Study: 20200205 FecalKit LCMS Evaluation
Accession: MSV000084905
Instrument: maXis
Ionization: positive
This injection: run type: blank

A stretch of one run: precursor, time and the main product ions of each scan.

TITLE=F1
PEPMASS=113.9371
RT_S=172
mz        rel. int.
===================
90.9166   14
90.9748   23
100.9149  7
113.9378  100

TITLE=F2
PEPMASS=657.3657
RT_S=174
mz        rel. int.
===================
134.9788  9
188.9019  7
235.8475  6
248.8868  5
334.9426  9
368.1646  7
378.8473  6
387.7792  8
392.8226  5
437.0391  16
451.8352  6
480.7820  5
494.2376  8
505.4620  8
514.6212  7
541.4147  6
550.8146  7
550.8439  6
566.7393  5
567.0812  5
578.7516  8
591.8713  7
594.9888  6
602.6946  6
616.7256  5
619.9630  7
640.6260  7
657.3699  100

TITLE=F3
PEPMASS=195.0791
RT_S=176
mz        rel. int.
===================
81.0365   17
84.9293   10
101.9192  14
135.0196  55
151.9545  24
152.9395  15
153.9490  16
161.9374  15
164.1729  9
171.9558  13
180.1098  18
188.9483  8
195.0777  100

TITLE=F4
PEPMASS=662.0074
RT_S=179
mz        rel. int.
===================
134.9701  10
155.0149  9
163.0098  12
274.9241  9
286.7908  13
409.7469  10
412.7902  9
463.7991  12
465.8523  10
477.7963  9
478.8393  11
496.8029  13
514.7886  9
516.2680  9
518.2870  11
550.8000  9
560.8334  9
566.2385  9
572.9678  12
573.8016  10
582.0092  9
608.7925  14
608.9972  11
639.8749  11
640.9967  26
642.5065  10
658.3747  12
659.9909  100

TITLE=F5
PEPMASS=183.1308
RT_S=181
mz        rel. int.
===================
81.9966   6
83.0194   6
88.9227   5
96.9427   9
97.0392   5
97.9394   36
109.0751  6
113.9392  11
123.0593  10
127.0490  6
131.0323  5
133.9536  5
137.0304  8
138.9626  8
141.9382  38
156.1166  100
156.1488  6
158.9463  17
159.0416  8
159.9520  7
160.0506  6
161.0832  5
165.9729  6
166.0344  6
166.9520  6
172.0318  5
174.9502  6
183.1284  30

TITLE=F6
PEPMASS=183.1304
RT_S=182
mz        rel. int.
===================
81.0383   8
85.0333   6
86.0369   5
97.9393   23
101.9232  12
115.9417  4
123.0613  4
138.9506  7
140.9423  7
141.9360  73
142.9522  9
143.9756  14
146.9536  4
147.1083  7
151.0298  7
155.9558  6
156.1175  100
158.9329  7
158.9534  7
159.9493  9
161.0771  5
165.9235  10
174.9528  4
176.9642  6
183.1320  39

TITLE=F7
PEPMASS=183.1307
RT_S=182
mz        rel. int.
===================
74.9930   9
81.0522   8
81.9969   7
82.9505   6
84.9299   7
85.0384   10
96.9519   8
97.9412   59
101.9210  6
113.9364  12
118.9196  5
119.0197  8
124.9940  4
132.0203  8
140.9390  7
141.0330  9
141.9359  71
143.9312  5
152.9885  9
156.1162  100
157.1204  22
158.9487  19
159.9482  29
161.0783  8
176.9572  16
177.9657  13
178.9677  7

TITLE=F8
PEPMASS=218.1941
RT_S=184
mz        rel. int.
===================
90.9486   8
101.9927  9
106.0585  8
130.9743  21
133.0771  8
135.9397  7
140.9389  7
148.9905  9
154.9501  7
174.9051  8
176.9865  29
178.9622  7
181.0368  10
184.9542  10
188.0534  7
195.0002  23
195.9364  8
200.1778  5
202.9340  4
202.9895  11
205.9574  10
206.8738  7
215.9646  6
218.1942  100

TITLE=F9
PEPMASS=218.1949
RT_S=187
mz        rel. int.
===================
88.0464   11
88.9400   14
118.9653  12
130.9780  12
132.8797  11
134.0275  13
140.9998  12
143.9343  14
148.9892  9
156.8998  14
161.9601  14
172.8702  11
175.0013  12
176.9112  11
176.9889  30
188.9832  11
189.0852  10
194.9910  6
206.9007  14
218.1945  100

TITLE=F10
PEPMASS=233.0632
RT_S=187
mz        rel. int.
===================
95.0181   10
97.0366   8
101.9953  10
104.0141  9
115.9152  5
120.9741  10
130.9758  5
134.9536  10
135.0671  7
144.9669  10
151.0261  7
158.9054  7
170.9340  7
179.9078  7
184.8794  7
188.9519  14
192.0533  7
192.9214  12
193.9798  12
200.0716  10
205.0234  11
207.9439  9
210.9323  7
211.9376  13
211.9672  13
214.8987  7
219.9498  7
233.0623  100

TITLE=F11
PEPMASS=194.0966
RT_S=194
mz        rel. int.
===================
81.0378   4
84.9291   3
89.0282   13
93.0413   7
95.0565   10
99.9642   13
107.0207  4
107.9348  6
109.9382  7
113.9136  6
130.9796  13
135.0195  31
135.0564  9
140.9386  5
148.9908  14
154.9408  4
156.9427  5
157.0002  7
166.9157  5
170.9528  8
179.9683  7
194.1002  100

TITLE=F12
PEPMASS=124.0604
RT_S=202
mz        rel. int.
===================
82.8949   4
84.9298   14
99.9158   7
113.9430  2
115.9133  4
124.0637  100

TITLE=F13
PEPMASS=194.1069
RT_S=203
mz        rel. int.
===================
84.9303   9
98.9619   13
99.9579   11
109.9300  16
114.9822  10
135.0211  100
136.0262  13
137.0347  14
165.9653  7
168.0192  14
170.9571  9
176.0611  6
186.8080  9

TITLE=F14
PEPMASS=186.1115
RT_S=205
mz        rel. int.
===================
74.9946   8
75.9952   8
84.9295   18
86.0316   8
97.9601   10
99.0327   10
103.0295  9
109.0371  11
116.9708  8
117.9085  11
124.9402  12
127.0701  21
129.9246  13
133.9459  12
139.0874  9
141.1046  10
143.9738  24
145.0828  94
145.9021  10
156.0434  12
161.9955  11
163.0929  100
163.9172  14
164.0984  17
167.0498  14
167.0865  10
181.9362  10
186.1151  28

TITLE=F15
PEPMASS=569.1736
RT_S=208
mz        rel. int.
===================
89.0293   13
180.8299  13
183.0213  17
197.0668  14
213.0959  20
225.1015  16
243.1075  11
291.0771  18
312.9432  11
321.1206  15
353.4081  11
383.8576  13
398.0885  11
398.1241  20
399.1233  22
399.8605  11
419.3834  11
428.4993  14
443.9409  13
479.8739  11
492.1573  14
500.9144  20
506.7698  12
516.4484  12
520.8796  13
526.0059  26
551.0188  12
569.1710  100

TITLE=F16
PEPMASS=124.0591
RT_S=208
mz        rel. int.
===================
78.9511   5
83.0297   4
84.9156   5
124.0619  100

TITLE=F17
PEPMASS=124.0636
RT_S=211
mz        rel. int.
===================
80.9670   3
81.9102   7
83.0323   8
84.9298   17
116.9498  8
121.0585  7
124.0607  100

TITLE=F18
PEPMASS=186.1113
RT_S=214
mz        rel. int.
===================
75.0919   10
76.9747   11
84.9302   11
88.0529   9
89.0124   8
99.0348   8
102.9413  7
117.9206  6
121.0321  8
127.0674  20
128.9366  8
138.9799  9
139.0544  9
141.9323  9
144.9722  17
145.0818  49
145.9071  20
145.9987  6
146.0947  10
146.9525  7
147.0772  9
150.9570  12
157.9749  11
158.9050  7
159.9454  7
163.0945  100
164.0942  17
186.1114  28

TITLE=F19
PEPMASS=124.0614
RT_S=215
mz        rel. int.
===================
84.9272   6
84.9387   7
110.9162  6
113.9389  8
115.9200  5
124.0618  100

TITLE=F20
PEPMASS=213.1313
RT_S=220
mz        rel. int.
===================
84.9308   43
122.0321  9
125.9611  37
130.9029  5
131.9055  25
135.0946  8
141.0148  16
142.9391  8
143.9738  12
153.0671  8
153.1048  8
158.0038  10
158.9066  12
172.9358  10
176.9187  8
181.9603  14
188.9994  7
191.0063  10
195.1227  11
201.9572  9
202.9682  9
213.1310  100

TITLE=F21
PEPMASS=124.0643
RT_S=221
mz        rel. int.
===================
82.0130   82
84.9343   57
100.9200  58
109.9168  45
113.9393  100

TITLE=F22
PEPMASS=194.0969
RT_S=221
mz        rel. int.
===================
80.9599   8
99.9579   10
112.9636  7
130.9798  9
134.9188  5
135.0202  25
137.9418  8
151.9266  10
152.0928  8
152.8688  6
152.9235  5
152.9990  9
169.9317  5
171.9314  10
194.0991  100

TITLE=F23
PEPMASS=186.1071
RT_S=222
mz        rel. int.
===================
76.9745   6
77.9728   9
78.9891   8
84.9295   40
89.0126   7
97.0375   11
98.9307   6
99.0336   15
127.0658  7
135.9220  8
139.0452  7
141.9368  7
143.9729  12
144.9702  8
145.0818  33
145.9763  10
146.0448  8
146.0834  24
161.9859  9
163.0650  8
163.0948  100
163.1258  7
164.0961  26
165.0933  10
166.8779  7
167.0330  8
174.0320  7
181.1073  12

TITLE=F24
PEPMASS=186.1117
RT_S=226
mz        rel. int.
===================
74.9949   9
83.0556   5
84.9310   29
87.8913   6
89.0154   25
89.9076   7
94.9873   8
99.0330   31
107.0559  6
112.9670  6
117.9103  7
123.0899  6
127.0704  38
128.0722  8
128.9225  8
137.9383  8
139.9447  7
143.9762  15
144.9702  5
145.0816  45
146.0849  15
152.9478  6
156.0210  8
163.0951  100
164.0933  7
165.0980  6
181.1077  19
186.1138  25

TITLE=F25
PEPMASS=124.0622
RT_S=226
mz        rel. int.
===================
84.9298   26
97.0357   6
106.0002  5
109.9142  3
113.9367  6
114.9457  5
124.0616  100

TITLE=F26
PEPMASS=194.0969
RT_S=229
mz        rel. int.
===================
80.9161   12
111.9965  13
130.9732  9
135.0206  55
136.0205  11
149.0497  10
152.9292  12
157.9691  8
161.9852  6
171.0132  9
173.0097  8
173.9481  8
176.8727  7
176.9893  8
177.8953  13
180.9683  9
194.1001  100

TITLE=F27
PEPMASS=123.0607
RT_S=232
mz        rel. int.
===================
82.8907   8
84.9331   12
95.0537   16
98.9281   25
99.9186   26
105.9748  13
109.0029  22
109.9180  28
113.0093  16
113.9354  100
117.9097  10
121.0592  9

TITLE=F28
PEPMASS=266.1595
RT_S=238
mz        rel. int.
===================
84.9304   14
99.9590   6
109.0748  7
135.1051  10
137.0024  6
159.9594  15
163.0084  12
163.8733  12
166.9355  11
166.9569  7
176.9277  5
180.0908  6
181.9153  10
184.8101  10
199.9202  10
220.9289  7
222.9031  10
223.9490  9
230.9735  13
231.9120  9
235.0233  9
240.8930  15
244.0735  6
250.0927  11
266.1596  100

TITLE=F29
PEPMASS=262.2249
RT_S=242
mz        rel. int.
===================
84.9221   11
90.8968   6
109.0349  9
124.0620  11
154.9629  11
169.9374  12
190.8815  8
191.0156  12
193.9819  14
202.9762  11
205.1015  8
214.1702  5
214.1997  13
215.2028  12
216.0239  13
217.0641  13
220.0380  12
223.0320  21
239.0356  11
239.1148  10
243.9077  9
251.9079  11
255.9289  16
262.2243  100

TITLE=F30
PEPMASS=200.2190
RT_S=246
mz        rel. int.
===================
76.9371   4
113.9591  5
114.9522  5
116.1175  9
116.9533  5
117.9077  3
122.9205  5
130.9762  3
131.9498  3
135.9392  4
138.0012  3
154.9182  4
157.9777  2
158.9415  10
176.9600  11
181.9650  8
182.9501  4
189.0355  4
200.2203  100

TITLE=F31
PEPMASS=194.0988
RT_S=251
mz        rel. int.
===================
87.9034   5
106.0372  12
107.0170  13
121.0749  9
130.9758  18
133.0614  10
135.0215  33
135.9729  14
165.9647  19
174.9526  9
194.0983  100

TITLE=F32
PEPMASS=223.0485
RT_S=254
mz        rel. int.
===================
97.9390   5
111.0149  5
137.0015  6
141.9336  4
143.9016  4
159.9375  4
160.9645  6
162.9452  6
171.2014  9
184.9570  4
190.9498  6
190.9821  24
192.9623  5
192.9826  5
193.9873  5
197.0927  5
198.9410  6
199.9788  6
205.0488  5
207.0162  100
208.0133  15
208.9916  32
223.0495  98

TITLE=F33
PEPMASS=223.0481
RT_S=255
mz        rel. int.
===================
97.9149   6
130.9202  5
132.8854  8
134.9183  6
136.9797  5
152.9290  5
156.0400  9
157.9111  5
163.9125  5
164.9452  8
176.0905  7
176.9873  10
177.0464  9
181.9667  8
182.8855  5
188.8935  6
189.9830  5
190.0367  6
190.9847  20
191.9814  6
192.0551  7
195.1570  5
200.9447  5
201.9286  6
207.0162  37
208.0152  11
208.9928  14
223.0485  100

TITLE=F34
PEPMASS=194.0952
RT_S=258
mz        rel. int.
===================
83.0524   8
96.9706   5
100.9049  6
101.9239  6
127.9064  7
131.0124  7
133.9529  7
135.0199  40
136.0231  18
148.9907  8
152.9102  6
155.9455  6
165.8794  4
166.9588  4
167.0053  6
167.9312  6
170.9218  6
170.9526  5
178.8827  4
194.0986  100

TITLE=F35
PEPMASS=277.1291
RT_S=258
mz        rel. int.
===================
80.9194   6
99.9602   8
114.0364  7
121.0044  7
123.0511  5
156.9975  5
176.8520  6
181.0348  5
193.9545  5
194.9570  5
196.1629  5
207.1207  5
210.9322  5
211.9678  6
212.9345  8
214.9070  8
220.0965  5
232.2423  8
236.8846  6
248.9593  6
249.1064  5
250.8739  5
253.0116  8
260.8273  5
272.8081  6
273.0509  8
275.3263  5
277.1297  100

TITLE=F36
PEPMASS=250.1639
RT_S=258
mz        rel. int.
===================
133.0018  8
135.0605  12
145.0770  6
163.0537  8
166.9204  8
172.0506  19
178.8664  8
182.9938  4
186.9306  12
192.9969  8
195.0604  16
196.7854  5
210.8796  8
215.0079  9
250.1633  100

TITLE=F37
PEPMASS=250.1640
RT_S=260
mz        rel. int.
===================
99.9573   3
115.0126  5
124.0602  5
127.9761  7
128.0369  7
152.8847  6
156.9590  7
165.0682  4
168.9179  11
168.9655  11
180.1613  3
180.8954  4
184.9931  11
190.0595  7
191.0075  4
194.1261  10
202.8916  5
204.8702  6
207.9890  5
219.0249  7
238.8757  3
250.1644  100

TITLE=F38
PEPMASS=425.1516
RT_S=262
mz        rel. int.
===================
130.9757  21
139.0576  23
158.9726  11
159.9591  16
164.9875  12
195.0641  11
226.0169  11
229.9791  14
233.8660  14
256.8308  14
266.0104  15
266.9196  13
266.9862  13
313.1942  14
327.8664  17
336.7977  12
367.2032  11
377.9433  12
379.9921  17
393.4438  12
399.4841  13
400.4789  16
400.9811  13
401.0178  11
403.4398  16
403.9504  16
404.0372  15
425.1501  100

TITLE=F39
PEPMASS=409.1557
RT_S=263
mz        rel. int.
===================
81.0028   16
84.9315   10
97.0339   8
130.9776  19
159.0753  8
162.8975  11
163.0456  12
168.9529  9
194.9111  10
205.1054  9
209.0531  9
235.1248  10
320.8485  9
322.9315  11
325.9337  9
326.8421  10
327.1345  9
330.9326  11
339.9111  9
348.1324  11
359.0128  10
369.3758  13
388.0074  12
388.8859  13
398.1014  13
407.0049  9
407.1476  10
409.1548  100

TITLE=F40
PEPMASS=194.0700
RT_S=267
mz        rel. int.
===================
84.9298   82
107.0245  24
108.0073  22
125.9673  23
128.9464  17
130.9796  79
131.0352  27
132.9780  20
135.0195  100
138.9880  20
143.9858  24
151.9057  27
152.9550  20
158.8732  22
161.9654  25
164.9648  25
167.0046  25
170.9403  32
177.0527  24

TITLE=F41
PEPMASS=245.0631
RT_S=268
mz        rel. int.
===================
109.0751  7
110.9975  9
113.0356  8
115.0084  10
115.9299  10
124.0629  45
146.9468  9
150.9135  10
160.9712  10
163.0502  9
175.0026  10
180.9914  12
181.1100  9
182.9481  9
188.9372  8
194.9577  8
195.9265  11
202.9371  9
212.9046  11
214.9159  8
217.0461  10
226.1656  11
228.1189  14
233.0216  10
240.9970  7
241.9442  11
242.0468  12
245.0641  100

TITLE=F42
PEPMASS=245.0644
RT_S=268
mz        rel. int.
===================
84.9294   22
99.9594   8
120.0531  10
123.0558  11
124.0608  34
125.0397  9
150.9779  9
153.0441  11
157.8985  11
169.0708  16
170.9827  9
174.0799  9
180.8844  10
181.0649  9
181.9730  13
186.9841  11
202.9304  13
203.9544  8
204.9978  13
208.1401  8
209.0341  10
214.9653  17
218.9417  11
220.8822  9
226.1641  12
228.1922  12
241.0138  10
245.0638  100

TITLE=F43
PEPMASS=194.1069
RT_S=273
mz        rel. int.
===================
81.9948   38
84.9294   100
99.9588   40
101.9342  48
107.0177  32
110.9532  67
126.9429  40
128.9186  31
130.9783  41
135.0268  80
147.9974  19
152.9733  24
160.9013  24
169.9359  25
170.0490  44
170.9642  32
179.9761  48
181.0806  43
184.9356  40

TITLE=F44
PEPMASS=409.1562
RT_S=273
mz        rel. int.
===================
120.0521  9
123.0519  10
125.1109  11
132.9742  10
135.9837  10
162.8992  11
210.8403  12
227.1105  9
232.9899  13
242.1286  8
243.9436  9
253.1262  8
269.9319  8
280.9345  13
295.0523  9
296.1880  9
298.8296  8
302.9560  8
309.9188  8
321.0286  12
337.9918  10
342.9182  9
357.8232  8
368.8994  8
376.1235  9
377.9816  8
386.9016  10
409.1531  100

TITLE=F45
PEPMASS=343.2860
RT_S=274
mz        rel. int.
===================
240.2183  100
241.2200  16
343.2909  12

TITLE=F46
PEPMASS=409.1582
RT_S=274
mz        rel. int.
===================
80.9185   4
95.0594   5
130.9779  4
136.8953  4
161.0362  5
199.0183  4
216.8315  4
227.9780  5
246.9913  6
278.9879  4
284.8821  4
295.1314  5
302.8931  4
304.8661  4
306.9126  4
307.1272  4
316.8359  4
334.7959  4
341.2278  7
352.1908  4
352.8706  4
372.3178  4
378.1745  6
385.0377  6
391.8651  4
407.1625  4
407.2050  9
409.1554  100

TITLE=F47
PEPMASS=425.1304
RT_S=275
mz        rel. int.
===================
107.9868  3
123.0582  3
138.0438  4
156.0062  5
190.8928  4
200.9404  4
213.1056  4
221.0132  4
250.8540  4
264.9642  4
297.0894  4
316.9504  4
337.1002  4
340.9509  4
342.9421  3
350.8990  5
352.0741  5
357.8667  5
365.1039  4
365.1547  4
373.8609  4
389.1274  4
399.1580  3
403.1968  3
405.8778  3
421.2112  3
422.8715  3
425.1306  100

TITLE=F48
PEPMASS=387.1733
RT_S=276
mz        rel. int.
===================
105.0425  100
106.0457  14
121.0398  22
129.0291  4
267.1096  6
387.1693  5

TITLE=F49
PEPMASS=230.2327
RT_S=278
mz        rel. int.
===================
150.9851  5
153.9552  13
156.8972  14
186.7762  12
190.8462  8
195.0269  6
196.0302  8
199.0584  7
211.1527  7
212.9024  4
213.2277  9
230.2328  100

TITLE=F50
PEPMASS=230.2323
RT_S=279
mz        rel. int.
===================
84.9288   13
115.0114  4
115.9320  10
123.0932  5
138.9844  8
140.0799  7
147.9225  8
153.0284  11
153.0685  5
166.9259  7
169.0286  11
169.0941  8
169.9736  11
172.9526  7
174.8805  6
175.1879  4
176.9772  4
190.9447  6
192.0479  8
197.0748  6
198.9617  9
199.0845  6
203.9306  11
206.9089  6
209.0000  5
212.2181  7
216.9649  8
230.2339  100

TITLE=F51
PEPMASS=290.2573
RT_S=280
mz        rel. int.
===================
94.9854   11
95.0570   13
111.0190  9
115.0330  8
130.8687  9
130.9758  8
131.0438  6
135.0547  7
136.0964  9
154.9778  9
162.8867  9
172.8874  7
176.8983  8
195.0823  7
196.9016  8
201.0558  7
202.8785  7
204.0766  10
206.8729  11
231.0870  9
235.0409  9
239.9480  7
242.2360  7
254.9352  11
263.9251  7
269.0974  9
272.2446  9
290.2601  100
